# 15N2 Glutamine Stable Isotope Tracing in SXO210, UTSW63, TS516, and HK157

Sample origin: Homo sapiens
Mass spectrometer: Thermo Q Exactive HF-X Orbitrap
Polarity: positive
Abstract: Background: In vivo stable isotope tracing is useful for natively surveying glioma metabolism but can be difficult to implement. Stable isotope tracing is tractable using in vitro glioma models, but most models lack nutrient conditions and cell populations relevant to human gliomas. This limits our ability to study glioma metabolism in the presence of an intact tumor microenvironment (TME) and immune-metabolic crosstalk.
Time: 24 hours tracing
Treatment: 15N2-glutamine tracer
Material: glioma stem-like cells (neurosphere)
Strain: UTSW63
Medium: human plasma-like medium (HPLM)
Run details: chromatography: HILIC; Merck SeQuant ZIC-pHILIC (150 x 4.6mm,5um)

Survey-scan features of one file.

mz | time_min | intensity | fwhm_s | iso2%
157.097 | 10.36 | 2.0e4 | 30 | -
194.153 | 10.36 | 2.0e4 | 14 | -
371.042 | 10.38 | 1.4e5 | 8 | -
172.922 | 10.38 | 6.1e4 | 12 | -
287.086 | 10.38 | 5.9e4 | 8 | -
381.007 | 10.38 | 4.9e4 | 7 | -
134.117 | 10.38 | 3.7e4 | 32 | -
252.048 | 10.38 | 3.3e4 | 11 | -
194.997 | 10.38 | 3.3e4 | 32 | -
134.966 | 10.38 | 3.0e4 | 6 | -
110.060 | 10.38 | 2.2e4 | 29 | -
95.085 | 10.40 | 7.5e4 | 134 | -
224.836 | 10.40 | 7.2e4 | 20 | -
631.167 | 10.40 | 4.4e4 | 5 | -
538.165 | 10.40 | 4.0e4 | 7 | -
205.047 | 10.40 | 3.2e4 | 39 | -
88.039 | 10.40 | 2.9e4 | 16 | -
209.012 | 10.40 | 2.9e4 | 63 | -
562.339 | 10.40 | 2.2e4 | 13 | -
353.954 | 10.40 | 2.1e4 | 9 | -
200.102 | 10.40 | 2.0e4 | 34 | -
285.068 | 10.42 | 1.9e5 | 11 | -
447.027 | 10.42 | 1.1e5 | 7 | -
180.086 | 10.42 | 7.4e4 | 8 | -
469.009 | 10.42 | 7.2e4 | 6 | -
484.983 | 10.42 | 6.3e4 | 7 | -
226.179 | 10.42 | 5.5e4 | 14 | -
120.065 | 10.42 | 4.1e4 | 11 | -
195.122 | 10.42 | 4.0e4 | 16 | -
249.071 | 10.42 | 3.9e4 | 7 | -
149.059 | 10.42 | 2.7e4 | 49 | -
94.065 | 10.42 | 2.2e4 | 18 | -
628.380 | 10.42 | 2.1e4 | 16 | -
174.886 | 10.44 | 1.7e5 | 9 | -
184.072 | 10.44 | 1.3e5 | 14 | -
463.001 | 10.44 | 9.0e4 | 7 | -
301.042 | 10.44 | 8.4e4 | 8 | -
403.130 | 10.44 | 7.8e4 | 9 | -
338.798 | 10.44 | 6.8e4 | 7 | -
374.845 | 10.44 | 5.9e4 | 8 | -
198.866 | 10.44 | 4.6e4 | 9 | -
220.886 | 10.44 | 4.5e4 | 8 | -
214.983 | 10.44 | 4.3e4 | 32 | -
198.088 | 10.44 | 4.2e4 | 8 | -
534.733 | 10.44 | 3.4e4 | 5 | -
290.268 | 10.44 | 3.3e4 | 16 | -
228.195 | 10.44 | 3.2e4 | 28 | -
141.065 | 10.44 | 2.9e4 | 15 | -
217.081 | 10.44 | 2.9e4 | 8 | -
310.808 | 10.44 | 2.7e4 | 5 | -
148.096 | 10.44 | 2.0e4 | 7 | -
160.060 | 10.46 | 2.4e5 | 5 | -
300.842 | 10.46 | 1.5e5 | 6 | -
294.834 | 10.46 | 1.5e5 | 7 | -
356.074 | 10.46 | 1.3e5 | 8 | -
398.809 | 10.46 | 1.3e5 | 5 | -
235.091 | 10.46 | 1.2e5 | 7 | -
132.065 | 10.46 | 1.2e5 | 12 | -
205.081 | 10.46 | 9.0e4 | 7 | -
250.024 | 10.46 | 8.1e4 | 54 | -
414.783 | 10.46 | 7.8e4 | 6 | -
284.868 | 10.46 | 7.4e4 | 7 | -
382.835 | 10.46 | 7.3e4 | 5 | -
183.964 | 10.46 | 6.7e4 | 7 | -
316.816 | 10.46 | 6.7e4 | 7 | -
358.871 | 10.46 | 6.5e4 | 8 | -
147.076 | 10.46 | 6.3e4 | 15 | -
429.010 | 10.46 | 5.8e4 | 7 | -
444.030 | 10.46 | 5.6e4 | 9 | -
378.056 | 10.46 | 5.3e4 | 8 | -
212.841 | 10.46 | 5.2e4 | 9 | -
220.915 | 10.46 | 5.0e4 | 7 | -
310.200 | 10.46 | 5.0e4 | 28 | -
450.991 | 10.46 | 5.0e4 | 7 | -
436.765 | 10.46 | 4.9e4 | 6 | -
182.892 | 10.46 | 4.4e4 | 7 | -
134.044 | 10.46 | 4.3e4 | 13 | -
144.934 | 10.46 | 4.1e4 | 6 | -
472.974 | 10.46 | 3.9e4 | 7 | -
166.086 | 10.46 | 3.7e4 | 16 | -
354.025 | 10.46 | 3.6e4 | 7 | -
307.025 | 10.46 | 3.2e4 | 7 | -
94.045 | 10.46 | 3.1e4 | 12 | -
342.898 | 10.46 | 2.2e4 | 5 | -
239.148 | 10.46 | 2.2e4 | 22 | -
97.064 | 10.46 | 2.1e4 | 33 | -
420.876 | 10.46 | 1.9e4 | 5 | -
177.086 | 10.48 | 6.8e4 | 8 | -
322.824 | 10.48 | 5.9e4 | 7 | -
162.075 | 10.48 | 5.4e4 | 16 | -
420.791 | 10.48 | 4.6e4 | 5 | -
100.039 | 10.48 | 4.5e4 | 22 | -
492.814 | 10.48 | 4.4e4 | 8 | -
238.852 | 10.48 | 4.1e4 | 12 | -
236.889 | 10.48 | 3.9e4 | 6 | -
356.837 | 10.48 | 3.5e4 | 5 | -
236.860 | 10.48 | 3.1e4 | 7 | -
306.850 | 10.48 | 3.0e4 | 7 | -
204.097 | 10.48 | 2.9e4 | 20 | -
436.849 | 10.48 | 2.4e4 | 9 | -
182.890 | 10.48 | 2.3e4 | 7 | -
132.084 | 10.48 | 2.1e4 | 27 | -
105.074 | 10.48 | 2.0e4 | 23 | -
400.038 | 10.48 | 2.0e4 | 5 | -
270.953 | 10.49 | 4.2e4 | 12 | -
278.870 | 10.49 | 3.0e4 | 12 | -
118.065 | 10.49 | 2.8e4 | 13 | -
256.983 | 10.49 | 2.6e4 | 25 | -
116.107 | 10.49 | 2.5e4 | 28 | -
166.051 | 10.49 | 2.5e4 | 27 | -
118.110 | 10.49 | 2.3e4 | 103 | -
227.063 | 10.49 | 2.0e4 | 16 | -
606.367 | 10.49 | 1.8e4 | 8 | -
476.839 | 10.51 | 2.3e4 | 7 | -
85.076 | 10.53 | 2.7e4 | 56 | -
398.849 | 10.57 | 5.5e4 | 42 | -
390.981 | 10.57 | 3.6e4 | 34 | -
107.966 | 10.57 | 2.5e4 | 93 | -
518.899 | 10.59 | 2.3e4 | 14 | -
305.897 | 10.59 | 2.3e4 | 13 | -
276.961 | 10.61 | 3.4e4 | 46 | -
164.008 | 10.61 | 2.1e4 | 13 | -
265.111 | 10.63 | 1.4e5 | 48 | -
172.115 | 10.63 | 2.2e4 | 32 | -
303.902 | 10.65 | 2.9e4 | 19 | -
211.136 | 10.65 | 2.2e4 | 13 | -
103.061 | 10.65 | 2.1e4 | 9 | -
136.061 | 10.67 | 1.9e5 | 32 | -
164.929 | 10.67 | 4.5e4 | 27 | -
80.954 | 10.67 | 2.6e4 | 55 | -
218.936 | 10.67 | 2.6e4 | 28 | -
239.027 | 10.67 | 1.9e4 | 11 | -
387.969 | 10.67 | 1.9e4 | 20 | -
202.885 | 10.67 | 1.9e4 | 11 | -
322.909 | 10.69 | 7.0e4 | 15 | -
200.893 | 10.69 | 5.4e4 | 53 | -
168.945 | 10.69 | 4.0e4 | 36 | -
376.898 | 10.69 | 2.4e4 | 12 | -
94.045 | 10.69 | 2.2e4 | 13 | -
321.912 | 10.69 | 2.1e4 | 28 | -
316.858 | 10.69 | 2.0e4 | 29 | -
338.882 | 10.71 | 8.3e4 | 94 | -
375.007 | 10.71 | 5.5e4 | 36 | -
146.925 | 10.71 | 5.5e4 | 124 | -
558.787 | 10.71 | 2.6e4 | 13 | -
364.865 | 10.71 | 2.3e4 | 26 | -
652.839 | 10.71 | 1.8e4 | 23 | -
171.131 | 10.73 | 2.5e4 | 25 | -
123.078 | 10.73 | 1.9e4 | 18 | -
184.919 | 10.75 | 6.7e4 | 56 | -
139.987 | 10.75 | 2.7e4 | 22 | -
382.846 | 10.75 | 2.0e4 | 16 | -
606.367 | 10.77 | 2.8e4 | 15 | -
144.047 | 10.77 | 2.8e4 | 41 | -
336.846 | 10.77 | 2.3e4 | 36 | -
393.978 | 10.77 | 2.1e4 | 18 | -
216.011 | 10.77 | 2.1e4 | 7 | -
124.058 | 10.77 | 2.0e4 | 21 | -
382.875 | 10.79 | 5.1e4 | 55 | -
114.892 | 10.79 | 2.2e4 | 6 | -
122.071 | 10.81 | 6.1e4 | 42 | -
547.970 | 10.81 | 4.8e4 | 13 | -
278.902 | 10.81 | 4.7e4 | 40 | -
465.142 | 10.81 | 4.6e4 | 41 | -
294.876 | 10.81 | 3.7e4 | 28 | -
412.887 | 10.81 | 2.5e4 | 11 | -
628.379 | 10.81 | 2.1e4 | 8 | -
194.153 | 10.81 | 1.9e4 | 9 | -
205.081 | 10.81 | 1.9e4 | 15 | -
142.948 | 10.83 | 6.3e4 | 101 | -
528.937 | 10.83 | 5.8e4 | 13 | -
98.918 | 10.83 | 3.3e4 | 36 | -
196.877 | 10.83 | 2.7e4 | 66 | -
544.898 | 10.83 | 2.7e4 | 13 | -
77.071 | 10.83 | 2.4e4 | 13 | -
204.097 | 10.83 | 2.0e4 | 7 | -
506.943 | 10.85 | 1.2e5 | 14 | 17
506.956 | 10.85 | 1.0e5 | 13 | -
522.929 | 10.85 | 5.0e4 | 14 | -
502.000 | 10.85 | 4.9e4 | 12 | -
528.925 | 10.85 | 4.7e4 | 14 | -
544.912 | 10.85 | 3.7e4 | 15 | -
566.893 | 10.85 | 3.4e4 | 12 | -
550.919 | 10.85 | 2.7e4 | 14 | -
404.857 | 10.85 | 2.6e4 | 23 | -
97.064 | 10.85 | 2.6e4 | 43 | -
122.083 | 10.87 | 1.1e5 | 16 | -
80.948 | 10.87 | 9.9e4 | 80 | -
176.874 | 10.87 | 7.0e4 | 70 | -
584.353 | 10.87 | 2.5e4 | 35 | -
412.962 | 10.87 | 2.0e4 | 20 | -
96.921 | 10.89 | 1.1e5 | 72 | -
144.065 | 10.89 | 4.0e4 | 12 | -
234.917 | 10.89 | 3.5e4 | 26 | -
82.945 | 10.89 | 3.4e4 | 41 | -
193.133 | 10.89 | 2.3e4 | 22 | -
416.860 | 10.89 | 2.3e4 | 15 | -
337.886 | 10.89 | 2.2e4 | 61 | -
89.079 | 10.89 | 2.0e4 | 15 | -
247.003 | 10.89 | 1.9e4 | 8 | -
313.112 | 10.89 | 1.9e4 | 23 | -
304.898 | 10.91 | 9.0e4 | 86 | -
224.062 | 10.91 | 2.9e4 | 57 | -
195.122 | 10.91 | 2.9e4 | 13 | -
241.090 | 10.91 | 2.1e4 | 7 | -
396.841 | 10.91 | 2.0e4 | 33 | -
404.175 | 10.93 | 2.2e4 | 33 | -
449.112 | 10.93 | 2.1e4 | 15 | -
235.079 | 10.93 | 2.0e4 | 9 | -
210.121 | 10.93 | 2.0e4 | 8 | -
131.117 | 10.95 | 1.8e5 | 20 | -
112.895 | 10.95 | 6.6e4 | 105 | -
266.864 | 10.95 | 4.6e4 | 95 | -
505.959 | 10.95 | 2.9e4 | 16 | -
470.850 | 10.95 | 2.4e4 | 16 | -
292.935 | 10.95 | 2.3e4 | 32 | -
376.898 | 10.95 | 2.3e4 | 19 | -
199.998 | 10.96 | 5.7e4 | 69 | -
400.885 | 10.96 | 3.5e4 | 34 | -
290.883 | 10.96 | 3.2e4 | 40 | -
370.120 | 10.96 | 2.9e4 | 13 | -
354.856 | 10.96 | 2.4e4 | 43 | -
105.074 | 10.96 | 2.1e4 | 14 | -
239.105 | 10.96 | 2.1e4 | 16 | -
170.128 | 10.98 | 2.3e5 | 102 | -
94.929 | 10.98 | 1.8e5 | 151 | -
274.953 | 10.98 | 3.7e4 | 12 | -
122.073 | 10.98 | 3.1e4 | 87 | -
141.065 | 10.98 | 2.7e4 | 23 | -
158.165 | 10.98 | 2.4e4 | 12 | -
151.096 | 10.98 | 2.3e4 | 21 | -
200.102 | 10.98 | 2.2e4 | 7 | -
334.910 | 10.98 | 2.1e4 | 11 | -
252.971 | 11.00 | 6.9e4 | 15 | -
115.094 | 11.00 | 3.0e4 | 27 | -
303.902 | 11.00 | 2.7e4 | 16 | -
236.898 | 11.00 | 2.6e4 | 31 | -
315.066 | 11.00 | 2.5e4 | 68 | -
388.225 | 11.00 | 2.4e4 | 60 | -
370.981 | 11.00 | 2.3e4 | 26 | -
90.074 | 11.02 | 4.2e4 | 18 | -
118.088 | 11.02 | 2.9e4 | 9 | -
165.990 | 11.02 | 2.2e4 | 12 | -
236.997 | 11.04 | 8.4e4 | 13 | -
483.990 | 11.04 | 7.0e4 | 16 | -
96.927 | 11.04 | 3.0e4 | 36 | -
668.813 | 11.04 | 2.2e4 | 29 | -
124.058 | 11.04 | 2.1e4 | 8 | -
213.122 | 11.04 | 2.1e4 | 19 | -
258.979 | 11.06 | 2.9e4 | 18 | -
305.898 | 11.06 | 2.3e4 | 26 | -
432.084 | 11.08 | 3.1e4 | 13 | -
396.914 | 11.08 | 2.6e4 | 55 | -
146.980 | 11.08 | 2.4e4 | 21 | -
164.127 | 11.08 | 2.2e4 | 9 | -
234.909 | 11.10 | 2.5e4 | 97 | -
148.096 | 11.10 | 2.4e4 | 19 | -
268.131 | 11.10 | 2.1e4 | 13 | -
193.001 | 11.12 | 6.6e4 | 128 | -
224.907 | 11.12 | 3.2e4 | 25 | -
306.857 | 11.12 | 2.7e4 | 39 | -
202.068 | 11.12 | 2.7e4 | 41 | -
222.087 | 11.12 | 2.1e4 | 25 | -
198.159 | 11.12 | 2.0e4 | 15 | -
108.044 | 11.12 | 1.9e4 | 12 | -
91.054 | 11.14 | 2.2e5 | 402 | -
112.075 | 11.14 | 3.1e4 | 11 | -
252.048 | 11.14 | 3.0e4 | 23 | -
130.061 | 11.14 | 2.7e4 | 48 | -
296.101 | 11.14 | 2.5e4 | 8 | -
89.055 | 11.14 | 2.3e4 | 216 | -
394.874 | 11.14 | 2.1e4 | 18 | -
263.086 | 11.16 | 8.6e4 | 15 | -
283.848 | 11.16 | 3.0e4 | 15 | -
148.060 | 11.16 | 3.0e4 | 25 | -
244.190 | 11.16 | 2.3e4 | 26 | -
93.070 | 11.16 | 2.3e4 | 22 | -
300.821 | 11.16 | 2.3e4 | 11 | -
412.963 | 11.16 | 2.2e4 | 22 | -
284.847 | 11.16 | 2.1e4 | 13 | -
306.092 | 11.18 | 1.2e5 | 9 | -
94.045 | 11.18 | 2.7e4 | 34 | -
167.048 | 11.18 | 2.5e4 | 75 | -
346.045 | 11.18 | 2.4e4 | 34 | -
129.102 | 11.18 | 2.1e4 | 14 | -
171.137 | 11.18 | 1.9e4 | 19 | -
328.074 | 11.20 | 1.4e5 | 9 | -
286.848 | 11.20 | 4.6e4 | 8 | -
350.056 | 11.20 | 4.3e4 | 7 | -
316.949 | 11.20 | 2.7e4 | 22 | -
239.148 | 11.20 | 2.5e4 | 26 | -
216.011 | 11.20 | 2.4e4 | 13 | -
122.088 | 11.20 | 2.3e4 | 11 | -
166.051 | 11.20 | 2.2e4 | 26 | -
356.068 | 11.20 | 2.2e4 | 36 | -
202.885 | 11.20 | 2.1e4 | 29 | -
147.076 | 11.20 | 2.1e4 | 14 | -
344.047 | 11.22 | 6.8e4 | 9 | -
302.822 | 11.22 | 3.1e4 | 13 | -
366.029 | 11.22 | 2.5e4 | 8 | -
370.120 | 11.22 | 2.5e4 | 26 | -
299.822 | 11.22 | 2.5e4 | 8 | -
282.847 | 11.22 | 2.3e4 | 11 | -
132.084 | 11.22 | 2.0e4 | 8 | -
280.849 | 11.24 | 2.5e4 | 9 | -
201.071 | 11.24 | 2.3e4 | 6 | -
164.128 | 11.24 | 2.3e4 | 11 | -
115.050 | 11.24 | 2.2e4 | 11 | -
118.064 | 11.24 | 2.2e4 | 12 | -
149.059 | 11.26 | 3.1e4 | 22 | -
172.096 | 11.26 | 2.1e4 | 21 | -
239.105 | 11.26 | 1.8e4 | 8 | -
668.812 | 11.28 | 2.2e4 | 6 | -
300.861 | 11.28 | 2.1e4 | 11 | -
156.980 | 11.30 | 6.1e4 | 77 | -
90.074 | 11.30 | 4.2e4 | 15 | -
178.985 | 11.30 | 3.1e4 | 16 | -
151.115 | 11.30 | 2.7e4 | 13 | -
151.096 | 11.30 | 2.2e4 | 15 | -
354.857 | 11.30 | 1.8e4 | 8 | -
203.149 | 11.32 | 4.9e4 | 23 | -
274.909 | 11.32 | 2.1e4 | 19 | -
445.134 | 11.32 | 1.9e4 | 23 | -
420.831 | 11.34 | 2.8e4 | 73 | -
529.983 | 11.34 | 2.8e4 | 19 | -
394.945 | 11.34 | 2.3e4 | 18 | -
224.835 | 11.38 | 5.1e4 | 38 | -
143.106 | 11.38 | 2.5e4 | 21 | -
382.846 | 11.38 | 2.1e4 | 15 | -
132.084 | 11.38 | 2.0e4 | 7 | -
396.989 | 11.38 | 2.0e4 | 9 | -
298.186 | 11.39 | 6.8e4 | 20 | -
234.917 | 11.39 | 3.0e4 | 28 | -
121.101 | 11.39 | 2.2e4 | 40 | -
118.064 | 11.39 | 2.0e4 | 13 | -
147.076 | 11.41 | 2.7e4 | 20 | -
393.907 | 11.41 | 2.3e4 | 14 | -
320.872 | 11.43 | 6.7e4 | 48 | -
85.076 | 11.43 | 2.8e4 | 19 | -
210.120 | 11.43 | 2.1e4 | 12 | -
122.056 | 11.47 | 5.8e4 | 9 | -
193.133 | 11.47 | 3.0e4 | 11 | -
80.954 | 11.47 | 2.9e4 | 23 | -
159.112 | 11.47 | 2.6e4 | 91 | -
542.813 | 11.47 | 2.5e4 | 40 | -
418.891 | 11.47 | 2.3e4 | 33 | -
220.966 | 11.47 | 2.2e4 | 8 | -
153.090 | 11.47 | 2.2e4 | 37 | -
518.898 | 11.47 | 2.0e4 | 22 | -
158.012 | 11.49 | 3.2e4 | 15 | -
276.195 | 11.49 | 2.1e4 | 28 | -
523.995 | 11.51 | 1.5e5 | 20 | -
189.159 | 11.51 | 1.1e5 | 16 | -
83.061 | 11.51 | 3.3e4 | 13 | -
115.094 | 11.51 | 2.7e4 | 27 | -
122.088 | 11.51 | 2.7e4 | 27 | -
412.887 | 11.51 | 2.6e4 | 61 | -
449.112 | 11.51 | 2.4e4 | 20 | -
354.856 | 11.51 | 2.2e4 | 14 | -
545.977 | 11.53 | 3.7e4 | 15 | -
185.128 | 11.53 | 3.4e4 | 26 | -
545.965 | 11.53 | 2.8e4 | 22 | -
300.860 | 11.53 | 2.4e4 | 96 | -
606.366 | 11.53 | 2.3e4 | 11 | -
136.021 | 11.55 | 1.1e5 | 387 | -
250.891 | 11.55 | 6.3e4 | 77 | -
213.122 | 11.55 | 2.0e4 | 15 | -
148.096 | 11.55 | 1.9e4 | 12 | -
567.960 | 11.55 | 1.8e4 | 14 | -
369.248 | 11.57 | 4.7e4 | 16 | -
97.028 | 11.57 | 4.5e4 | 15 | -
194.997 | 11.57 | 3.2e4 | 29 | -
132.084 | 11.57 | 2.5e4 | 12 | -
85.028 | 11.57 | 2.4e4 | 11 | -
96.927 | 11.57 | 2.4e4 | 13 | -
121.101 | 11.57 | 2.3e4 | 5 | -
640.976 | 11.59 | 4.3e4 | 12 | -
251.053 | 11.59 | 3.5e4 | 49 | -
381.078 | 11.59 | 2.6e4 | 79 | -
120.966 | 11.59 | 2.3e4 | 16 | -
160.096 | 11.59 | 2.3e4 | 9 | -
116.107 | 11.59 | 2.2e4 | 39 | -
166.086 | 11.61 | 3.2e4 | 18 | -
82.026 | 11.61 | 2.7e4 | 8 | -
76.075 | 11.61 | 2.7e4 | 12 | -
218.936 | 11.61 | 2.4e4 | 49 | -
303.902 | 11.61 | 2.0e4 | 26 | -
405.008 | 11.63 | 2.2e5 | 12 | -
603.021 | 11.63 | 8.8e4 | 13 | -
625.002 | 11.63 | 6.2e4 | 11 | -
224.834 | 11.63 | 5.8e4 | 27 | -
158.921 | 11.63 | 3.9e4 | 22 | -
618.995 | 11.63 | 3.7e4 | 13 | -
426.989 | 11.63 | 3.5e4 | 9 | -
662.958 | 11.63 | 3.2e4 | 8 | -
306.856 | 11.63 | 2.2e4 | 13 | -
598.064 | 11.65 | 4.1e4 | 11 | -
149.044 | 11.65 | 3.3e4 | 18 | -
200.967 | 11.65 | 2.9e4 | 110 | -
118.064 | 11.65 | 2.7e4 | 11 | -
